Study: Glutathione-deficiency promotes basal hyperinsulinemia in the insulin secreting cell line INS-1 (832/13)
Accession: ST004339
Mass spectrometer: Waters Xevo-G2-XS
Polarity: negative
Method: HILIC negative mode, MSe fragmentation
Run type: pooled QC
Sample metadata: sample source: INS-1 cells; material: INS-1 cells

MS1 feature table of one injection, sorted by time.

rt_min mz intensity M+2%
0.11 337.234 1.3e4 -
0.16 256.233 5.3e4 -
0.16 324.222 3.1e3 -
0.16 409.106 2.8e3 -
0.17 235.074 5.4e3 -
0.17 274.879 4.0e3 -
0.17 280.993 3.6e3 -
0.17 366.273 2.3e3 -
0.19 593.160 4.8e3 -
0.19 242.104 4.5e3 -
0.19 397.106 3.9e3 -
0.21 269.249 9.6e3 -
0.21 501.133 7.2e3 26
0.21 397.228 2.8e3 -
0.23 305.082 1.1e4 -
0.23 253.214 4.3e3 -
0.23 197.093 2.6e3 -
0.24 176.982 5.0e3 -
0.24 311.292 2.3e3 -
0.26 262.927 2.3e3 -
0.28 267.067 7.4e3 -
0.28 268.061 4.4e3 -
0.28 242.101 4.3e3 -
0.31 311.297 2.6e3 -
0.31 343.000 2.3e3 -
0.33 223.036 3.5e3 -
0.33 296.270 3.1e3 -
0.40 335.225 6.5e4 -
0.40 377.272 4.2e4 -
0.40 201.020 1.1e4 -
0.41 555.286 5.2e4 -
0.41 533.292 2.1e4 -
0.41 79.956 1.2e4 -
0.41 171.137 9.2e3 -
0.41 156.010 5.9e3 -
0.47 393.172 4.3e4 -
0.48 236.095 5.7e4 -
0.48 451.199 2.1e4 -
0.50 835.525 6.2e4 -
0.50 521.268 3.8e4 -
